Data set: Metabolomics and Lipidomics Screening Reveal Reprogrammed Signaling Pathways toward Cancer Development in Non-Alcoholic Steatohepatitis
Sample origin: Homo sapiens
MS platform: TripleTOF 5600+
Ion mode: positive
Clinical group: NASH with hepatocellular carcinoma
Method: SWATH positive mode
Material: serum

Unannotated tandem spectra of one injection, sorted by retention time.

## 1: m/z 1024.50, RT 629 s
# tall [>25%]
1002.509; 1004.617; 1007.857; 1008.344; 1009.575; 1010.870; 1011.559; 1013.538; 1017.283; 1020.312

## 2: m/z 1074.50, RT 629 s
# tall [>25%]
936.161; 1055.045; 1055.345; 1055.590; 1059.469; 1060.316; 1064.056; 1064.533; 1069.556; 1071.638

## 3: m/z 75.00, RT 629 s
# tall [>25%]
59.051
# medium [5-25%]
53.005; 53.039; 58.030; 60.052; 60.081; 61.036; 69.044; 70.069; 73.062

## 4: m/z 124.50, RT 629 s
# tall [>25%]
58.064; 118.085
# medium [5-25%]
59.049; 59.072; 65.037; 70.063; 72.080; 73.065; 77.037; 121.027

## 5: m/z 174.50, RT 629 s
# tall [>25%]
72.044; 135.044; 149.024; 157.091; 162.110; 171.148
# medium [5-25%]
103.039; 130.066; 133.064; 163.040

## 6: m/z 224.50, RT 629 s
# tall [>25%]
73.064; 91.056; 149.023; 165.055; 205.159; 219.172; 220.181
# medium [5-25%]
159.065; 177.058; 217.109

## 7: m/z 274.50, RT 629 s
# tall [>25%]
149.024
# medium [5-25%]
150.027; 205.088; 241.098; 255.118
# short [<5%]
121.029; 227.117; 240.089; 251.167; 270.280

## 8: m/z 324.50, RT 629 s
# tall [>25%]
241.100; 255.116; 283.110; 284.113; 301.122; 302.124; 315.137
# medium [5-25%]
174.093; 231.115; 256.117

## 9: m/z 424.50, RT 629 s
# tall [>25%]
299.136; 412.278; 416.314; 417.313
# medium [5-25%]
133.085; 295.101; 300.141; 393.087; 403.178; 409.057

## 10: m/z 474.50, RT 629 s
# tall [>25%]
133.085; 341.018; 429.086; 445.115; 446.128; 453.223; 459.292; 462.264; 464.294
# medium [5-25%]
447.112

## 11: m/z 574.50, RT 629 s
# tall [>25%]
344.175; 345.178; 468.252; 469.254
# medium [5-25%]
343.170; 470.264
# short [<5%]
467.246; 551.236; 563.424; 567.258

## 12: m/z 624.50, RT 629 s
# tall [>25%]
610.188; 611.189; 615.321; 616.322
# medium [5-25%]
355.073; 612.187; 613.311; 617.317; 617.474; 619.493

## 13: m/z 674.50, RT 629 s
# tall [>25%]
355.129; 631.290; 653.275
# medium [5-25%]
323.100; 333.148; 356.130; 429.089; 632.291; 657.363; 668.381

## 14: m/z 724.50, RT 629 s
# tall [>25%]
371.103; 393.082
# medium [5-25%]
355.132; 372.110; 373.098; 377.111; 703.242; 708.393; 713.359; 721.411

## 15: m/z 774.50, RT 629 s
# tall [>25%]
752.472; 757.376; 758.193; 758.234; 759.237; 760.410; 761.388; 766.416; 768.503; 771.383

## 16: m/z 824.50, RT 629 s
# tall [>25%]
801.395; 806.441; 817.418; 818.429; 819.458
# medium [5-25%]
801.459; 802.439; 803.418; 813.113; 815.407

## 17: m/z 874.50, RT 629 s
# tall [>25%]
852.508; 861.446; 862.489; 863.463
# medium [5-25%]
852.665; 853.516; 857.324; 857.540; 858.553; 860.335

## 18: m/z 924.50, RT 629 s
# tall [>25%]
905.536; 921.499; 922.504
# medium [5-25%]
900.569; 901.578; 906.268; 906.492; 907.776; 912.559; 916.200

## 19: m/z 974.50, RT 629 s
# tall [>25%]
965.542; 966.533; 967.535
# medium [5-25%]
950.553; 957.409; 957.590; 966.934; 967.339; 968.525; 969.310

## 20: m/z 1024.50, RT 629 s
# tall [>25%]
994.587; 1001.383; 1004.343; 1005.972; 1009.585; 1013.210; 1019.620; 1020.137; 1020.389; 1022.216

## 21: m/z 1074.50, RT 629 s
# tall [>25%]
1042.614; 1051.633; 1051.828; 1054.536; 1055.073; 1055.530; 1060.348; 1065.663; 1069.413; 1069.588

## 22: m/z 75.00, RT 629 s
# tall [>25%]
59.052; 69.042
# medium [5-25%]
53.002; 60.045; 61.035; 72.042; 72.080
# short [<5%]
53.038; 55.051; 65.037

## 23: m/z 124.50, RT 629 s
# tall [>25%]
58.064; 118.085
# medium [5-25%]
59.048; 59.072; 65.038; 73.063; 77.037; 84.043; 91.052; 119.087

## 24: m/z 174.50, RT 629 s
# tall [>25%]
55.054; 120.080; 135.045; 149.024; 157.093; 162.112; 170.094; 171.147
# medium [5-25%]
91.055; 163.043

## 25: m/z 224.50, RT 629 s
# tall [>25%]
73.065; 121.067; 149.024; 149.061; 159.065; 165.055; 205.158; 207.163; 217.110; 222.116

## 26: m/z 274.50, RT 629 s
# tall [>25%]
149.024
# medium [5-25%]
150.027; 205.087; 241.100; 255.115
# short [<5%]
121.029; 213.100; 225.091; 227.122; 271.149

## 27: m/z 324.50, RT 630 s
# tall [>25%]
227.118; 241.096; 255.112; 283.109; 301.120; 315.134
# medium [5-25%]
174.090; 212.094; 215.118; 231.113

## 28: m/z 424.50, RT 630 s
# tall [>25%]
299.141; 416.319; 417.326
# medium [5-25%]
112.896; 133.086; 295.106; 300.143; 412.285; 420.265; 421.152

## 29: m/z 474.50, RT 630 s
# tall [>25%]
133.086; 147.066; 207.033; 341.019; 343.018; 429.086; 430.093; 431.087; 445.124; 446.121

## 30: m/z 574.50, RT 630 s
# tall [>25%]
343.165; 344.171; 345.175; 468.248; 469.255
# medium [5-25%]
346.176; 470.257; 569.282
# short [<5%]
551.251; 553.264

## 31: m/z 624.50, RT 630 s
# tall [>25%]
610.186; 615.314; 616.318
# medium [5-25%]
355.067; 611.175; 612.183; 613.310; 617.320; 617.468; 619.489

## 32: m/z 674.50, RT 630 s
# tall [>25%]
333.144; 355.125; 653.266
# medium [5-25%]
323.100; 356.129; 654.269; 655.291; 657.339; 659.291; 669.237

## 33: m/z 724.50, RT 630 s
# tall [>25%]
371.101
# medium [5-25%]
372.100; 377.111; 393.082; 701.377; 702.373; 703.231; 705.382; 708.420; 713.344

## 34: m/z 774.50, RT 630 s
# tall [>25%]
495.428; 523.469; 752.464; 752.642; 757.367; 758.227; 766.657; 767.692; 768.490; 768.688

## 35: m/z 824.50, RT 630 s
# tall [>25%]
808.381; 810.305; 817.415; 818.434; 819.437
# medium [5-25%]
802.442; 805.391; 813.508; 815.384; 822.368

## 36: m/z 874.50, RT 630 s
# tall [>25%]
839.514; 852.502; 853.515; 856.539; 861.450; 862.473; 863.458
# medium [5-25%]
858.360; 861.087; 865.410

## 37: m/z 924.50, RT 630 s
# tall [>25%]
905.509; 906.493; 921.497; 922.501
# medium [5-25%]
900.573; 901.569; 909.288; 913.353; 915.752; 921.335

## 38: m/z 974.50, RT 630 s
# tall [>25%]
965.540; 966.536; 967.535
# medium [5-25%]
950.574; 959.342; 966.932; 967.136; 967.344; 970.353; 970.935

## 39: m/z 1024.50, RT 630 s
# tall [>25%]
1007.357; 1007.508; 1008.381; 1009.569; 1010.535; 1011.578; 1019.327; 1019.856; 1021.158; 1021.526

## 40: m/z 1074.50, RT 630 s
# tall [>25%]
1051.599; 1052.475; 1055.542; 1056.663; 1057.587; 1059.604; 1065.546; 1066.544; 1072.390; 1072.564

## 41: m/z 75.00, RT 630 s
# tall [>25%]
59.049; 69.043
# medium [5-25%]
53.002; 56.048; 60.045; 60.077; 61.036
# short [<5%]
53.036; 55.052; 72.041

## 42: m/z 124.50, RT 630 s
# tall [>25%]
58.063; 59.071; 118.085
# medium [5-25%]
59.048; 65.037; 72.080; 73.062; 114.091; 116.067; 121.080

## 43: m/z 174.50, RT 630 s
# tall [>25%]
89.067; 135.044; 135.101; 149.024; 157.096; 162.113; 171.101; 171.150; 172.152
# medium [5-25%]
60.081

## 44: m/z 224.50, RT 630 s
# tall [>25%]
73.064; 77.039; 91.054; 93.069; 149.025; 165.056; 205.159; 207.164; 217.106; 220.182

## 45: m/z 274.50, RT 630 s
# tall [>25%]
149.022
# medium [5-25%]
150.025; 205.084; 241.097; 255.111
# short [<5%]
201.043; 213.104; 223.095; 227.116; 271.142

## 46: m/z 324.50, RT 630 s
# tall [>25%]
212.094; 213.101; 241.095; 255.111; 283.108; 301.121; 315.133
# medium [5-25%]
190.087; 231.113; 302.120

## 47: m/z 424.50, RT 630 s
# tall [>25%]
299.141; 415.260; 416.320; 417.326
# medium [5-25%]
133.088; 321.125; 403.238; 409.055; 409.192; 412.293

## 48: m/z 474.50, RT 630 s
# tall [>25%]
89.060; 133.087; 147.065; 207.032; 281.051; 341.019; 342.017; 429.091; 445.115; 453.205

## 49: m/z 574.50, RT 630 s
# tall [>25%]
344.171; 468.251; 469.257
# medium [5-25%]
343.169; 345.175; 470.261; 554.264
# short [<5%]
466.233; 555.242; 559.304

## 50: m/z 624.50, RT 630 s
# tall [>25%]
610.187; 615.315; 616.320
# medium [5-25%]
355.071; 507.212; 611.191; 612.184; 613.310; 617.328; 619.493

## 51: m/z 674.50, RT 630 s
# tall [>25%]
355.128; 429.090; 653.272; 655.291
# medium [5-25%]
323.102; 333.146; 631.286; 659.193; 661.300; 669.250

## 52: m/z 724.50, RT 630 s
# tall [>25%]
371.103; 377.107; 393.081; 713.327
# medium [5-25%]
703.238; 708.415; 714.328; 717.355; 718.286; 722.457

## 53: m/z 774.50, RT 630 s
# tall [>25%]
752.474; 757.400; 758.217; 759.214; 760.392; 761.365; 763.339; 764.852; 768.504; 771.361

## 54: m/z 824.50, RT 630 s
# tall [>25%]
817.417; 818.439
# medium [5-25%]
801.444; 803.412; 808.382; 810.299; 811.311; 811.458; 812.516; 819.433

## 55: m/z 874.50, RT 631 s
# tall [>25%]
852.514; 853.513; 856.540; 860.097; 860.739; 861.446; 862.453
# medium [5-25%]
857.544; 863.501; 870.530

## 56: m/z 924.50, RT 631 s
# tall [>25%]
905.469; 921.513; 922.515
# medium [5-25%]
900.587; 901.553; 902.562; 903.449; 906.542; 917.375; 922.031

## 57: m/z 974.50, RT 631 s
# tall [>25%]
965.530; 966.539; 967.529
# medium [5-25%]
950.555; 951.571; 955.443; 963.590; 967.339; 970.489; 971.571

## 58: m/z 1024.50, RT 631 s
# tall [>25%]
998.793; 1001.741; 1002.315; 1004.474; 1009.557; 1010.572; 1015.637; 1016.108; 1016.323; 1020.520

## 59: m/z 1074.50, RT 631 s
# tall [>25%]
1051.549; 1054.608; 1055.043; 1057.875; 1060.597; 1061.639; 1064.540; 1068.387; 1069.648; 1070.200

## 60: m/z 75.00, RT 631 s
# tall [>25%]
59.050; 69.043
# medium [5-25%]
53.000; 53.037; 55.053; 60.043; 60.077; 61.037; 65.036; 72.079

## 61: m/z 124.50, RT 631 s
# tall [>25%]
58.064; 59.070; 118.084
# medium [5-25%]
59.047; 65.037; 70.063; 73.063; 79.053; 121.026; 122.094

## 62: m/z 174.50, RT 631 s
# tall [>25%]
55.054; 107.050; 130.070; 133.067; 135.045; 149.023; 149.119; 162.114; 171.107; 171.149

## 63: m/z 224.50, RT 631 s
# tall [>25%]
93.068; 149.022; 159.064; 165.053; 205.157; 207.156; 220.181; 222.113
# medium [5-25%]
203.051; 217.182

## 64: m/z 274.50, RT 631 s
# tall [>25%]
149.023
# medium [5-25%]
150.027; 205.088; 227.120; 241.098; 255.112
# short [<5%]
121.029; 201.042; 237.136; 257.130

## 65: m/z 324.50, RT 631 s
# tall [>25%]
241.098; 255.113; 283.109; 301.119; 315.134
# medium [5-25%]
174.091; 190.086; 212.095; 227.115; 302.121

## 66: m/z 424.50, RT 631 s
# tall [>25%]
299.141; 416.315; 417.317
# medium [5-25%]
89.059; 112.897; 133.086; 296.091; 405.173; 410.195; 415.262

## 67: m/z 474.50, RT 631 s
# tall [>25%]
133.085; 147.065; 221.084; 341.019; 429.086; 445.118; 446.124; 459.291; 465.198; 472.802

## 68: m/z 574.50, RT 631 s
# tall [>25%]
343.164; 344.170; 345.174; 468.248; 469.253
# medium [5-25%]
467.239; 470.257; 566.309; 569.306; 571.258

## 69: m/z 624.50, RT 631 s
# tall [>25%]
610.183; 615.315; 616.326
# medium [5-25%]
355.069; 356.071; 611.188; 612.180; 613.311; 617.324; 619.491

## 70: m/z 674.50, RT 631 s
# tall [>25%]
355.127; 653.269; 654.287
# medium [5-25%]
323.106; 333.149; 356.132; 655.298; 661.254; 665.300; 669.250

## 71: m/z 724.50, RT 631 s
# tall [>25%]
371.100; 393.077; 701.361
# medium [5-25%]
702.385; 707.419; 708.418; 709.240; 713.334; 715.304; 717.378

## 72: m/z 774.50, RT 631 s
# tall [>25%]
414.298; 750.426; 752.455; 755.343; 758.218; 759.216; 760.230; 761.370; 764.315; 766.136

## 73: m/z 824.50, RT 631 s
# tall [>25%]
801.472; 805.443; 810.287; 812.281; 812.528; 816.303; 816.471; 817.413; 818.427; 819.430

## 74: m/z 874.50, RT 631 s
# tall [>25%]
852.514; 853.533; 854.510; 856.542; 857.548; 861.448; 862.462; 863.449; 870.536
# medium [5-25%]
861.146

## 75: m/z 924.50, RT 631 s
# tall [>25%]
901.582; 905.469; 906.501; 921.497; 922.503
# medium [5-25%]
900.571; 901.954; 904.556; 905.552; 917.323

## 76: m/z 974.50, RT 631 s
# tall [>25%]
965.530; 966.513
# medium [5-25%]
958.351; 960.357; 964.368; 966.743; 967.337; 967.536; 968.519; 971.599

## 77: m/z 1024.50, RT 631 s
# tall [>25%]
997.377; 1001.370; 1009.538; 1009.890; 1010.562; 1012.850; 1014.114; 1016.564; 1019.858; 1022.546

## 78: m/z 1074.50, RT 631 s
# tall [>25%]
1050.806; 1051.399; 1052.496; 1053.427; 1053.653; 1055.551; 1058.414; 1065.552; 1068.047; 1069.566

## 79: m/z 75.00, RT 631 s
# tall [>25%]
59.052; 69.043
# medium [5-25%]
53.001; 55.052; 60.048; 60.081; 61.036; 70.063; 72.079
# short [<5%]
60.992

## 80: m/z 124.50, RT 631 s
# tall [>25%]
58.065; 118.086
# medium [5-25%]
59.049; 59.073; 65.039; 72.082; 73.066; 81.070; 114.069; 121.026

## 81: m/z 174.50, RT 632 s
# tall [>25%]
72.045; 84.960; 135.041; 149.023; 162.113; 171.151
# medium [5-25%]
103.041; 117.058; 157.098; 170.092

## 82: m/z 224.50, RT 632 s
# tall [>25%]
73.063; 91.054; 93.067; 149.021; 159.064; 165.056; 205.157; 217.106; 220.180; 222.113

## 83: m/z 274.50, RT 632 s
# tall [>25%]
149.023
# medium [5-25%]
121.029; 150.025; 205.085; 239.119; 241.096; 255.113
# short [<5%]
201.045; 238.124; 265.121

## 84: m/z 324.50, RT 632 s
# tall [>25%]
241.096; 255.114; 283.109; 301.119; 315.135
# medium [5-25%]
174.090; 190.087; 213.101; 216.105; 302.122

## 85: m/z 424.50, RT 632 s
# tall [>25%]
299.140; 416.314; 417.319
# medium [5-25%]
112.896; 133.089; 409.192; 414.286; 415.271; 420.265; 421.176

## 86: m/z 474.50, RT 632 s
# tall [>25%]
133.085; 177.112; 341.015; 342.015; 429.086; 430.089; 445.118; 446.117; 453.214; 472.804

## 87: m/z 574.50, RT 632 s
# tall [>25%]
343.167; 344.174; 345.180; 468.250; 470.266
# medium [5-25%]
346.184; 466.234; 467.244; 469.257; 471.267

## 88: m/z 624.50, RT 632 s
# tall [>25%]
610.180; 615.318; 616.320; 617.331
# medium [5-25%]
355.071; 611.184; 612.184; 613.305; 618.334; 619.494

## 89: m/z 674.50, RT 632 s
# tall [>25%]
355.124; 653.270; 654.272; 655.284
# medium [5-25%]
333.144; 356.130; 429.087; 652.402; 669.249; 671.287

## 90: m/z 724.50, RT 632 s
# tall [>25%]
371.097; 393.082; 627.135; 709.240; 713.347
# medium [5-25%]
701.396; 702.385; 710.278; 717.343; 722.316

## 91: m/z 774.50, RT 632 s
# tall [>25%]
414.296; 750.439; 752.455; 754.394; 757.382; 758.214; 759.219; 760.209; 761.405; 771.382

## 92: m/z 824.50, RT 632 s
# tall [>25%]
801.455; 808.358; 817.431; 818.430
# medium [5-25%]
803.269; 806.469; 812.505; 814.382; 815.417; 816.313

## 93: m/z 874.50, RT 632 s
# tall [>25%]
861.453; 862.459
# medium [5-25%]
852.510; 853.509; 856.536; 857.533; 860.336; 863.480; 864.456; 870.517

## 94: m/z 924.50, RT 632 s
# tall [>25%]
905.474; 906.519; 907.513; 921.500; 922.510
# medium [5-25%]
901.564; 906.448; 907.335; 908.297; 911.372

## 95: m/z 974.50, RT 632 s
# tall [>25%]
965.529; 966.526
# medium [5-25%]
950.565; 953.392; 960.846; 966.733; 966.921; 967.501; 968.578; 972.359

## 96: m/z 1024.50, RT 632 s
# tall [>25%]
999.433; 1000.882; 1001.359; 1001.834; 1004.598; 1007.390; 1007.513; 1009.559; 1010.532; 1014.443

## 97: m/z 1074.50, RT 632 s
# tall [>25%]
1051.414; 1053.564; 1054.538; 1058.665; 1060.824; 1063.527; 1064.258; 1065.534; 1067.282; 1072.078

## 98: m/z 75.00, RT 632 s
# tall [>25%]
59.052
# medium [5-25%]
53.002; 57.056; 60.048; 60.078; 61.026; 69.043; 72.078
# short [<5%]
56.960; 70.063

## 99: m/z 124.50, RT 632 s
# tall [>25%]
58.064; 118.086
# medium [5-25%]
59.049; 59.072; 65.037; 70.064; 72.080; 73.065; 119.087; 122.094

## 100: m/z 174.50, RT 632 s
# tall [>25%]
135.044; 149.023; 162.112; 171.148
# medium [5-25%]
103.046; 105.069; 115.052; 152.066; 163.041; 170.092
